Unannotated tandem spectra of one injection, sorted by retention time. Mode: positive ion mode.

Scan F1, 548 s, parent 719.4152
133.087 <5%>
159.076 <6%>
228.987 <20%>
348.890 <5%>
351.007 <5%>
372.183 <5%>
392.988 <12%>
495.271 <6%>
591.867 <6%>
719.425 <100%>

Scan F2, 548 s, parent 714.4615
159.075 <42%>
307.131 <62%>
308.130 <39%>
473.195 <100%>
474.199 <21%>
496.257 <25%>
553.340 <45%>
609.385 <22%>
665.475 <21%>
672.922 <21%>

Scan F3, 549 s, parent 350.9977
104.993 <82%>
105.029 <9%>
168.918 <11%>
176.060 <11%>
184.890 <70%>
185.892 <20%>
186.998 <100%>
187.997 <9%>
268.998 <29%>
300.160 <14%>

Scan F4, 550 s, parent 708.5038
439.206 <18%>
495.267 <100%>
496.271 <34%>
551.329 <97%>
552.333 <32%>
607.391 <78%>
608.395 <36%>
663.455 <80%>
664.457 <42%>
665.459 <11%>

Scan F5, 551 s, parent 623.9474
133.087 <7%>
144.076 <6%>
221.146 <7%>
228.987 <7%>
269.000 <9%>
331.943 <6%>
377.213 <6%>
415.961 <7%>
540.001 <17%>
622.033 <100%>

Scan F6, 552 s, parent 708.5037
439.203 <15%>
495.267 <83%>
496.268 <24%>
551.330 <76%>
552.332 <34%>
607.392 <100%>
608.396 <36%>
609.393 <10%>
663.455 <58%>
664.457 <39%>

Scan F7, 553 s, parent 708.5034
439.205 <22%>
495.268 <97%>
496.270 <24%>
551.330 <100%>
552.333 <34%>
607.391 <93%>
608.396 <33%>
609.399 <9%>
663.455 <77%>
664.459 <29%>

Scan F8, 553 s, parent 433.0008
104.993 <100%>
129.987 <10%>
176.155 <10%>
184.890 <25%>
185.890 <13%>
186.997 <88%>
266.891 <11%>
268.999 <21%>
349.329 <10%>
351.130 <11%>

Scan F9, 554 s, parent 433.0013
104.991 <100%>
184.893 <15%>
186.966 <11%>
186.996 <81%>
188.000 <19%>
188.972 <9%>
205.969 <12%>
269.003 <28%>
288.923 <11%>
431.316 <18%>

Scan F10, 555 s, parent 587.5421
104.997 <5%>
109.069 <6%>
184.889 <9%>
187.002 <6%>
214.969 <7%>
228.981 <11%>
262.985 <5%>
584.888 <8%>
585.379 <5%>
587.550 <100%>

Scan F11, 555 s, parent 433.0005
104.992 <62%>
105.995 <11%>
184.887 <41%>
186.997 <100%>
238.149 <12%>
269.000 <29%>
270.014 <10%>
270.992 <10%>
407.165 <13%>
431.309 <16%>

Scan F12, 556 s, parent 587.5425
302.041 <4%>
308.293 <4%>
406.840 <5%>
448.842 <4%>
528.913 <5%>
561.612 <4%>
573.398 <4%>
584.412 <5%>
585.533 <6%>
587.544 <100%>

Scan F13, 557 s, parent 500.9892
172.977 <12%>
173.000 <13%>
186.997 <100%>
187.997 <15%>
205.094 <14%>
254.978 <27%>
266.110 <13%>
268.996 <13%>
279.978 <13%>
412.172 <13%>

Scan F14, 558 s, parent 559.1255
186.991 <23%>
207.040 <18%>
223.066 <32%>
225.059 <31%>
281.054 <20%>
283.041 <20%>
301.063 <24%>
357.070 <25%>
358.066 <30%>
559.130 <100%>

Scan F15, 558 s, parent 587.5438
133.092 <5%>
184.880 <5%>
242.948 <5%>
340.018 <6%>
366.859 <6%>
443.232 <6%>
582.313 <5%>
584.864 <6%>
585.393 <5%>
587.547 <100%>

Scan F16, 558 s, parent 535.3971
110.064 <15%>
124.080 <14%>
133.087 <15%>
223.060 <20%>
355.068 <23%>
371.162 <100%>
372.171 <27%>
373.153 <27%>
375.201 <20%>
533.429 <19%>

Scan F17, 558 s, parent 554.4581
207.034 <36%>
223.065 <85%>
225.046 <37%>
267.002 <39%>
281.052 <55%>
285.011 <36%>
299.064 <63%>
355.071 <100%>
356.071 <44%>
357.069 <33%>

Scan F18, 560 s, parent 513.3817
102.068 <53%>
124.080 <61%>
141.167 <53%>
177.115 <86%>
186.996 <100%>
216.126 <55%>
371.175 <57%>
377.211 <55%>
421.236 <73%>
511.499 <70%>

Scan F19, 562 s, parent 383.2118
104.989 <13%>
146.088 <10%>
153.124 <12%>
165.063 <13%>
172.976 <10%>
219.029 <14%>
227.200 <14%>
243.059 <11%>
301.217 <100%>
302.217 <12%>

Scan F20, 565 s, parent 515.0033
104.992 <60%>
184.890 <17%>
186.997 <100%>
187.997 <13%>
254.989 <11%>
268.999 <38%>
317.314 <10%>
373.163 <10%>
429.321 <12%>
446.402 <11%>

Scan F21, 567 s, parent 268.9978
47.997 <11%>
79.050 <8%>
81.975 <5%>
104.890 <8%>
104.992 <100%>
169.979 <12%>
184.977 <12%>
187.000 <9%>
223.142 <10%>
251.152 <8%>

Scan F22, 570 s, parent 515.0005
104.993 <34%>
123.117 <20%>
124.118 <13%>
184.892 <24%>
186.997 <100%>
269.000 <39%>
282.958 <10%>
291.898 <10%>
371.163 <11%>
446.406 <27%>

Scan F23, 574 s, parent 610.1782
221.089 <50%>
282.280 <49%>
283.275 <25%>
285.012 <26%>
299.308 <27%>
310.314 <55%>
327.337 <48%>
355.070 <100%>
356.075 <25%>
565.572 <29%>

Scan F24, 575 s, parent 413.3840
104.994 <14%>
106.959 <9%>
135.003 <10%>
246.994 <9%>
250.085 <12%>
261.077 <10%>
369.122 <13%>
396.345 <12%>
411.303 <10%>
413.390 <100%>

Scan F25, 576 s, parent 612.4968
177.114 <37%>
268.995 <39%>
281.055 <40%>
282.282 <70%>
285.011 <42%>
310.314 <94%>
327.338 <66%>
355.069 <90%>
356.081 <54%>
565.562 <100%>

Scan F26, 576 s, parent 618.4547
157.067 <50%>
187.001 <71%>
226.883 <47%>
228.210 <52%>
349.966 <62%>
477.986 <64%>
602.023 <50%>
615.582 <100%>
616.507 <63%>
616.579 <93%>

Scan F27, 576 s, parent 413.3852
184.889 <13%>
198.997 <14%>
261.084 <10%>
279.085 <10%>
281.298 <10%>
313.180 <10%>
369.128 <16%>
370.131 <10%>
411.296 <11%>
413.389 <100%>

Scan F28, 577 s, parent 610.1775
221.090 <46%>
281.050 <33%>
281.299 <31%>
282.283 <59%>
285.011 <43%>
310.315 <52%>
355.075 <100%>
356.068 <36%>
357.077 <41%>
565.564 <52%>

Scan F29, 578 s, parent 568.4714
133.084 <43%>
133.931 <20%>
177.113 <44%>
282.282 <100%>
283.284 <32%>
299.308 <24%>
309.327 <27%>
310.312 <54%>
311.311 <34%>
551.455 <19%>

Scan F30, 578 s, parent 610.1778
149.044 <44%>
281.291 <40%>
282.279 <100%>
285.016 <55%>
299.066 <67%>
299.305 <49%>
310.314 <68%>
355.073 <87%>
356.071 <56%>
565.569 <71%>

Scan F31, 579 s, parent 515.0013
104.993 <33%>
133.088 <12%>
184.888 <24%>
186.996 <100%>
202.907 <15%>
269.000 <19%>
272.054 <11%>
291.897 <11%>
339.180 <11%>
500.447 <15%>

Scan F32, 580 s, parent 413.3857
104.993 <11%>
109.103 <11%>
128.109 <11%>
132.076 <10%>
136.049 <13%>
167.085 <11%>
186.990 <15%>
254.986 <10%>
366.284 <15%>
413.389 <100%>

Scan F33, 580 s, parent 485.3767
179.028 <35%>
184.889 <100%>
202.112 <36%>
214.081 <34%>
227.203 <36%>
267.143 <37%>
345.205 <40%>
402.234 <33%>
419.435 <34%>
483.472 <62%>

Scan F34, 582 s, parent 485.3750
132.978 <11%>
160.079 <10%>
172.990 <12%>
173.107 <11%>
183.144 <11%>
184.889 <13%>
315.183 <11%>
346.790 <11%>
483.459 <16%>
485.382 <100%>

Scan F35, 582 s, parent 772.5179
125.137 <30%>
133.084 <100%>
155.099 <47%>
177.113 <85%>
221.148 <34%>
336.279 <32%>
353.212 <40%>
377.224 <39%>
441.318 <39%>
611.378 <31%>

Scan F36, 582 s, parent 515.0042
104.993 <21%>
123.113 <19%>
184.891 <44%>
186.998 <100%>
266.896 <25%>
269.001 <28%>
270.011 <14%>
291.892 <19%>
346.786 <17%>
513.357 <15%>

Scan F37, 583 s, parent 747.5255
102.066 <33%>
133.088 <100%>
144.077 <34%>
155.100 <46%>
166.091 <50%>
177.114 <71%>
221.141 <31%>
232.129 <46%>
269.003 <56%>
314.745 <31%>

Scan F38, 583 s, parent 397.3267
125.097 <11%>
139.074 <10%>
235.094 <8%>
268.181 <7%>
274.131 <9%>
291.090 <8%>
296.304 <7%>
311.286 <8%>
380.323 <10%>
397.329 <100%>

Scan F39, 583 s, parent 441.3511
184.892 <9%>
186.124 <9%>
199.149 <9%>
268.285 <9%>
281.171 <9%>
347.803 <9%>
354.252 <9%>
422.315 <9%>
439.069 <9%>
441.355 <100%>

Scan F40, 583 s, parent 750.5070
133.085 <100%>
134.090 <60%>
166.090 <59%>
177.113 <85%>
221.145 <41%>
232.135 <38%>
253.296 <38%>
336.258 <46%>
709.377 <61%>
711.383 <41%>

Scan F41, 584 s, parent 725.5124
133.086 <28%>
144.076 <13%>
155.099 <9%>
166.096 <9%>
177.114 <32%>
221.137 <15%>
243.156 <9%>
685.436 <100%>
686.443 <51%>
687.451 <20%>

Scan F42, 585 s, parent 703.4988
133.086 <88%>
144.078 <20%>
166.094 <18%>
177.114 <91%>
210.119 <22%>
265.172 <19%>
495.268 <100%>
551.332 <71%>
607.389 <90%>
663.459 <68%>

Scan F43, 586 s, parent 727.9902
117.095 <10%>
133.086 <13%>
144.082 <9%>
177.116 <9%>
188.103 <10%>
221.140 <6%>
228.980 <7%>
685.438 <100%>
686.442 <55%>
687.434 <16%>

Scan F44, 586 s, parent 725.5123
133.086 <7%>
161.117 <7%>
177.113 <12%>
188.106 <11%>
221.143 <10%>
353.214 <7%>
364.798 <7%>
685.436 <100%>
686.443 <60%>
687.442 <12%>

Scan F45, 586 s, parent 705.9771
133.088 <18%>
221.143 <19%>
495.269 <100%>
496.270 <29%>
551.330 <74%>
552.334 <21%>
607.393 <77%>
608.395 <33%>
663.457 <86%>
664.460 <39%>

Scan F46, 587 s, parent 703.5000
133.087 <48%>
144.077 <23%>
166.092 <20%>
188.108 <22%>
199.132 <15%>
210.116 <23%>
495.265 <83%>
551.331 <100%>
607.396 <92%>
663.453 <51%>

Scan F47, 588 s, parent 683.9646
133.087 <100%>
144.077 <52%>
177.114 <57%>
495.265 <93%>
496.270 <42%>
551.333 <66%>
552.330 <62%>
607.392 <64%>
608.396 <35%>
664.457 <33%>

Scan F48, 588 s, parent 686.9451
133.087 <4%>
144.078 <6%>
166.094 <4%>
177.111 <5%>
188.105 <8%>
210.117 <4%>
377.210 <4%>
385.180 <4%>
685.438 <100%>
686.954 <39%>

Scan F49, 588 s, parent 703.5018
177.111 <13%>
439.201 <29%>
495.270 <74%>
551.332 <100%>
607.392 <80%>
607.453 <17%>
663.456 <83%>
664.443 <36%>
664.936 <24%>
665.440 <15%>

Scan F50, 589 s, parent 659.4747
133.087 <98%>
144.078 <51%>
155.099 <40%>
166.091 <56%>
175.102 <29%>
177.113 <100%>
199.127 <27%>
221.139 <26%>
421.242 <26%>
551.326 <38%>

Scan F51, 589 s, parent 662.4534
133.087 <100%>
144.078 <73%>
155.103 <25%>
166.092 <66%>
177.114 <96%>
188.105 <35%>
221.142 <35%>
495.266 <39%>
551.329 <46%>
607.386 <23%>

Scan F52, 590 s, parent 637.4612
124.081 <26%>
133.087 <100%>
144.079 <29%>
166.091 <20%>
177.115 <51%>
188.104 <28%>
221.140 <34%>
232.131 <18%>
310.312 <29%>
377.210 <21%>

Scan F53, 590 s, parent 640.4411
133.088 <100%>
144.079 <37%>
166.091 <24%>
177.113 <68%>
188.105 <25%>
221.139 <25%>
265.167 <17%>
327.339 <17%>
377.217 <23%>
421.242 <17%>

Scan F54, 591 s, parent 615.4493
124.085 <23%>
133.086 <100%>
144.077 <35%>
166.092 <57%>
177.115 <55%>
188.109 <44%>
221.140 <39%>
420.229 <24%>
421.241 <27%>
486.348 <18%>

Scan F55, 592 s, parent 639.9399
133.088 <100%>
144.079 <50%>
166.090 <59%>
177.113 <67%>
188.105 <37%>
309.324 <44%>
310.313 <53%>
327.343 <57%>
569.316 <46%>
598.399 <41%>

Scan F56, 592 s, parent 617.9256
102.069 <37%>
124.080 <55%>
133.088 <100%>
134.088 <42%>
144.079 <34%>
166.091 <64%>
177.117 <54%>
227.204 <42%>
333.190 <37%>
615.586 <87%>

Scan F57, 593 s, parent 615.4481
117.093 <20%>
133.086 <100%>
144.078 <70%>
166.091 <66%>
177.115 <58%>
188.109 <49%>
199.125 <27%>
210.119 <30%>
221.141 <38%>
385.383 <20%>

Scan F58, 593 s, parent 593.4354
102.068 <27%>
133.088 <100%>
134.091 <18%>
144.078 <27%>
155.100 <29%>
166.092 <28%>
177.114 <68%>
188.105 <19%>
221.138 <49%>
377.217 <25%>

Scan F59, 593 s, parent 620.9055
133.089 <95%>
166.090 <89%>
227.203 <100%>
334.196 <90%>
540.012 <62%>
570.323 <66%>
613.359 <76%>
614.357 <60%>
617.452 <66%>
619.390 <84%>

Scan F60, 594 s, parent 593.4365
102.068 <18%>
124.083 <27%>
133.087 <100%>
135.107 <18%>
144.080 <21%>
155.098 <27%>
166.093 <25%>
177.114 <40%>
210.117 <19%>
221.141 <25%>

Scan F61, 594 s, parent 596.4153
102.068 <39%>
133.088 <100%>
144.076 <35%>
146.097 <35%>
166.091 <50%>
177.115 <77%>
188.105 <27%>
310.315 <44%>
327.348 <28%>
377.215 <26%>

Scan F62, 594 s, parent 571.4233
102.072 <28%>
124.081 <48%>
133.087 <100%>
144.077 <50%>
146.093 <34%>
155.100 <40%>
166.091 <48%>
177.114 <85%>
221.145 <49%>
232.131 <30%>

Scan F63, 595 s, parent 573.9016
102.069 <31%>
133.086 <100%>
144.078 <62%>
155.098 <28%>
166.092 <57%>
177.113 <61%>
221.140 <36%>
377.218 <23%>
500.372 <17%>
525.283 <19%>

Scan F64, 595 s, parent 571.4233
102.069 <22%>
124.082 <33%>
133.087 <100%>
144.079 <61%>
155.101 <38%>
166.093 <25%>
177.113 <84%>
221.141 <29%>
377.221 <23%>
421.247 <19%>

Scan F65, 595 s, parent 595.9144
133.085 <38%>
177.113 <45%>
266.888 <22%>
310.312 <100%>
311.313 <32%>
327.340 <35%>
421.245 <24%>
554.376 <60%>
554.879 <32%>
555.370 <47%>

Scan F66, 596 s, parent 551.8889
133.087 <97%>
144.078 <70%>
155.103 <24%>
166.092 <32%>
177.113 <100%>
178.120 <27%>
188.105 <27%>
377.217 <61%>
421.233 <24%>
525.290 <27%>

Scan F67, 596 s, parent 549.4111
124.081 <25%>
133.088 <100%>
144.077 <23%>
155.104 <17%>
177.114 <51%>
188.104 <22%>
210.117 <18%>
221.142 <21%>
377.214 <17%>
421.240 <23%>

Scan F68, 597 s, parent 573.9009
133.084 <71%>
144.078 <45%>
155.109 <33%>
177.115 <100%>
178.130 <30%>
377.207 <33%>
421.241 <42%>
498.280 <45%>
519.272 <35%>
532.355 <40%>

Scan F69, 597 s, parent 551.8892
102.067 <32%>
133.087 <100%>
144.078 <47%>
146.092 <42%>
166.094 <66%>
173.153 <66%>
177.116 <37%>
254.247 <36%>
282.279 <53%>
313.186 <48%>

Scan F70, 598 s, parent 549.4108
102.069 <32%>
117.092 <25%>
133.086 <48%>
144.079 <100%>
166.090 <26%>
173.155 <26%>
177.116 <36%>
184.890 <24%>
197.229 <25%>
231.198 <26%>

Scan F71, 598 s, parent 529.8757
102.067 <29%>
133.086 <74%>
144.077 <46%>
166.092 <26%>
177.114 <100%>
178.119 <26%>
199.131 <24%>
375.198 <30%>
377.218 <40%>
525.286 <24%>

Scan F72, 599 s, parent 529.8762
102.064 <44%>
124.081 <79%>
133.088 <100%>
144.077 <51%>
146.094 <41%>
166.094 <61%>
177.112 <100%>
221.144 <48%>
377.216 <50%>
525.291 <48%>

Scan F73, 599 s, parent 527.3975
131.072 <22%>
133.087 <71%>
144.079 <41%>
155.101 <24%>
166.089 <34%>
177.115 <100%>
199.130 <27%>
221.137 <31%>
333.205 <25%>
463.247 <22%>

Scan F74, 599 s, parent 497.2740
109.101 <5%>
267.898 <5%>
291.113 <5%>
359.873 <5%>
363.176 <5%>
385.163 <7%>
413.328 <6%>
441.217 <16%>
442.224 <9%>
497.281 <100%>

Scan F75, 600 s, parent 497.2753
252.057 <9%>
309.125 <9%>
385.161 <14%>
413.269 <17%>
414.270 <10%>
441.219 <17%>
442.216 <9%>
494.561 <9%>
495.297 <23%>
497.280 <100%>

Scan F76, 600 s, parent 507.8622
129.993 <47%>
133.086 <100%>
144.077 <66%>
155.099 <74%>
177.118 <51%>
210.114 <39%>
221.141 <38%>
251.042 <36%>
254.252 <77%>
282.276 <35%>

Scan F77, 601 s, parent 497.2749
104.992 <11%>
186.997 <15%>
253.056 <11%>
413.266 <22%>
414.264 <11%>
415.266 <11%>
441.221 <16%>
494.563 <12%>
495.299 <100%>
497.280 <40%>

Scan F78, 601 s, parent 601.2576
184.888 <6%>
255.232 <6%>
372.172 <4%>
497.368 <4%>
517.395 <4%>
519.264 <100%>
520.266 <39%>
521.266 <9%>
598.394 <14%>
598.900 <9%>

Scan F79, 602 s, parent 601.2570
91.109 <6%>
320.283 <6%>
493.929 <6%>
497.283 <6%>
519.260 <100%>
520.265 <37%>
521.265 <7%>
598.898 <11%>
599.402 <9%>
599.530 <7%>

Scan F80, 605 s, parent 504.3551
235.053 <25%>
236.054 <10%>
291.119 <47%>
292.120 <9%>
347.180 <100%>
348.182 <16%>
403.242 <53%>
423.209 <9%>
459.300 <9%>
502.369 <8%>

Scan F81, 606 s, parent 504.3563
129.990 <15%>
184.887 <21%>
235.058 <34%>
236.058 <27%>
291.115 <44%>
292.117 <20%>
347.181 <100%>
348.181 <37%>
403.248 <28%>
459.303 <17%>

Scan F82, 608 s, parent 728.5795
117.094 <10%>
133.087 <30%>
177.116 <22%>
178.119 <11%>
265.160 <10%>
341.342 <14%>
685.437 <100%>
686.440 <51%>
687.444 <18%>
711.564 <18%>

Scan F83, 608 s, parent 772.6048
131.069 <52%>
133.087 <100%>
134.094 <53%>
175.097 <43%>
177.116 <67%>
417.016 <48%>
503.316 <57%>
693.309 <49%>
756.579 <43%>
772.613 <57%>

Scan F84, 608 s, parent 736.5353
162.022 <4%>
284.827 <4%>
333.280 <4%>
463.379 <4%>
549.334 <4%>
659.285 <4%>
733.543 <100%>
733.834 <5%>
734.463 <4%>
734.544 <40%>

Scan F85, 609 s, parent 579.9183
115.110 <16%>
117.090 <28%>
173.152 <24%>
174.159 <17%>
281.191 <18%>
281.298 <28%>
282.283 <100%>
283.289 <20%>
479.862 <18%>
576.380 <29%>

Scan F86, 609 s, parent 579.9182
145.128 <32%>
173.154 <100%>
231.202 <52%>
281.298 <48%>
282.281 <99%>
283.282 <39%>
299.313 <89%>
324.288 <34%>
349.262 <31%>
429.284 <37%>

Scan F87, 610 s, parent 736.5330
385.201 <14%>
406.949 <11%>
429.121 <11%>
487.735 <12%>
489.357 <12%>
519.282 <12%>
733.464 <13%>
733.545 <100%>
734.545 <70%>
734.684 <11%>

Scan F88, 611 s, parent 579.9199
117.090 <22%>
173.158 <45%>
281.296 <34%>
282.280 <100%>
283.285 <36%>
299.310 <68%>
310.310 <35%>
478.876 <24%>
537.536 <32%>
538.536 <29%>

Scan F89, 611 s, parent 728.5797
133.095 <5%>
177.115 <9%>
385.379 <5%>
645.489 <16%>
647.331 <5%>
647.497 <6%>
685.440 <100%>
685.568 <6%>
686.434 <61%>
687.437 <8%>

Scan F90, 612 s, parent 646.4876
134.092 <4%>
184.889 <4%>
215.112 <4%>
215.134 <4%>
299.079 <4%>
401.276 <4%>
563.386 <4%>
565.401 <5%>
644.608 <4%>
646.493 <100%>

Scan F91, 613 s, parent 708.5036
439.202 <19%>
495.267 <83%>
496.270 <34%>
551.329 <100%>
552.332 <47%>
607.390 <74%>
608.397 <33%>
663.454 <71%>
664.454 <48%>
665.459 <20%>

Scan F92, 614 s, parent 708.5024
439.204 <17%>
495.267 <75%>
496.272 <19%>
551.330 <100%>
552.330 <49%>
553.329 <13%>
607.390 <87%>
608.390 <39%>
663.453 <67%>
664.457 <47%>

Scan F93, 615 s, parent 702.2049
223.065 <24%>
267.003 <28%>
281.050 <22%>
299.065 <39%>
341.020 <27%>
355.071 <100%>
356.071 <38%>
359.028 <23%>
371.102 <22%>
429.090 <26%>

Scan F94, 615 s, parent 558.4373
166.092 <4%>
224.060 <3%>
228.984 <5%>
245.889 <3%>
478.890 <4%>
481.199 <3%>
509.095 <4%>
547.918 <4%>
554.819 <4%>
558.442 <100%>

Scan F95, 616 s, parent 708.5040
439.200 <27%>
495.268 <52%>
496.269 <19%>
551.328 <94%>
552.330 <47%>
607.389 <100%>
608.398 <36%>
609.404 <16%>
663.453 <87%>
664.456 <55%>

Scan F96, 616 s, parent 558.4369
141.164 <11%>
151.096 <13%>
172.885 <11%>
184.929 <11%>
322.913 <13%>
376.994 <12%>
474.319 <13%>
479.450 <14%>
556.505 <11%>
558.438 <100%>

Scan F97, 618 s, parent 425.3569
129.069 <2%>
171.088 <2%>
173.088 <2%>
252.796 <2%>
254.995 <2%>
255.240 <2%>
279.253 <2%>
383.341 <2%>
407.341 <2%>
425.361 <100%>

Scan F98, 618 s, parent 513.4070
117.095 <9%>
159.126 <8%>
184.893 <12%>
186.994 <30%>
291.898 <7%>
319.016 <8%>
368.315 <7%>
373.892 <7%>
510.446 <8%>
513.411 <100%>

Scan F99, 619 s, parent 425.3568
141.103 <4%>
175.154 <4%>
196.032 <5%>
236.994 <5%>
238.118 <5%>
305.239 <4%>
339.234 <6%>
343.130 <5%>
397.081 <5%>
425.362 <100%>

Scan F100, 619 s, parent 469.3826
133.090 <12%>
172.982 <15%>
186.996 <12%>
229.158 <12%>
246.953 <12%>
286.141 <13%>
385.287 <18%>
387.179 <15%>
387.295 <13%>
469.388 <100%>

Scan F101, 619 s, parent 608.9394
115.110 <64%>
173.156 <74%>
175.134 <53%>
176.140 <47%>
233.178 <68%>
282.278 <47%>
285.010 <80%>
310.309 <100%>
355.069 <49%>
447.285 <47%>

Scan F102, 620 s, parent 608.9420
115.109 <51%>
116.115 <48%>
173.154 <100%>
174.155 <51%>
231.194 <45%>
282.278 <93%>
309.332 <49%>
311.297 <57%>
355.072 <60%>
566.559 <46%>

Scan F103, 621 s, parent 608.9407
115.115 <100%>
117.090 <47%>
173.156 <93%>
174.157 <46%>
185.134 <45%>
231.197 <48%>
282.282 <83%>
327.335 <47%>
443.309 <52%>
606.435 <42%>

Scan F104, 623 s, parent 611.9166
149.045 <14%>
173.154 <23%>
282.289 <17%>
294.042 <11%>
299.311 <20%>
310.308 <20%>
327.344 <13%>
356.086 <14%>
505.364 <11%>
611.925 <100%>

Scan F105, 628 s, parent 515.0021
104.992 <54%>
184.893 <23%>
184.992 <12%>
185.893 <19%>
186.997 <100%>
266.892 <14%>
269.002 <64%>
352.877 <11%>
513.409 <20%>
513.447 <18%>

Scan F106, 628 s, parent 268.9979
104.966 <10%>
104.994 <100%>
184.894 <10%>
184.978 <12%>
186.995 <57%>
188.007 <10%>
189.044 <11%>
225.140 <12%>
227.174 <9%>
250.117 <14%>

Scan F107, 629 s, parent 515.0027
104.993 <38%>
182.891 <8%>
184.892 <19%>
186.999 <100%>
188.000 <10%>
266.890 <9%>
269.003 <47%>
346.793 <7%>
400.191 <7%>
513.414 <19%>

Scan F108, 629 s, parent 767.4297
102.128 <16%>
103.140 <4%>
333.238 <4%>
346.793 <5%>
519.270 <5%>
685.153 <5%>
685.440 <100%>
686.442 <57%>
687.440 <9%>
703.460 <5%>

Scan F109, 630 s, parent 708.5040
439.206 <21%>
495.271 <100%>
496.275 <28%>
551.333 <85%>
552.336 <31%>
553.337 <7%>
607.395 <61%>
608.397 <24%>
663.459 <54%>
664.461 <25%>

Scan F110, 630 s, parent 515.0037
104.992 <43%>
184.891 <25%>
186.998 <100%>
188.000 <8%>
266.903 <7%>
269.002 <65%>
270.004 <11%>
271.960 <9%>
472.366 <7%>
513.415 <7%>

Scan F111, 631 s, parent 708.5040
439.208 <20%>
495.272 <91%>
496.274 <27%>
551.334 <100%>
552.339 <33%>
607.396 <85%>
608.400 <36%>
663.460 <67%>
664.463 <30%>
665.464 <7%>

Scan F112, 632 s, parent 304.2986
91.054 <11%>
92.059 <11%>
132.102 <8%>
170.167 <9%>
187.000 <8%>
212.240 <100%>
213.241 <15%>
214.253 <10%>
277.173 <8%>
288.249 <10%>

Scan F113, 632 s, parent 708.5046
439.211 <23%>
495.273 <100%>
496.276 <30%>
551.336 <81%>
552.339 <43%>
607.398 <71%>
608.401 <35%>
663.462 <73%>
664.464 <29%>
665.468 <9%>

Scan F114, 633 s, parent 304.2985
53.006 <9%>
91.055 <34%>
92.056 <8%>
136.074 <9%>
136.123 <8%>
179.112 <9%>
184.888 <8%>
201.095 <8%>
212.242 <100%>
213.248 <23%>

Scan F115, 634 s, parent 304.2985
91.054 <34%>
92.057 <8%>
150.197 <8%>
161.050 <7%>
178.097 <7%>
212.241 <100%>
213.244 <26%>
214.150 <8%>
225.007 <7%>
274.182 <8%>

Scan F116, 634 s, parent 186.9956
68.935 <11%>
81.882 <14%>
104.993 <100%>
130.080 <14%>
158.097 <12%>
160.120 <12%>
161.113 <12%>
171.102 <13%>
172.104 <13%>
174.121 <18%>

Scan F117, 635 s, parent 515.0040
104.993 <41%>
186.998 <100%>
188.002 <5%>
269.003 <48%>
270.006 <4%>

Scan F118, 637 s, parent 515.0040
104.992 <39%>
184.889 <4%>
186.997 <100%>
188.001 <5%>
269.001 <41%>
270.002 <5%>

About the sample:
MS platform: impact
Preparation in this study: Sea surface water extracted on C18 or carbon solid phase; aerosol collected as sea spray; injections of 5-20 uL; reversed-phase LC on Bruker maXis Impact QTOF.
Sample: extract: carbon solid-phase filter; material: sea surface water; method: injection 20 uL
Data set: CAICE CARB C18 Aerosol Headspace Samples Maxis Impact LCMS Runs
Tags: CAICE
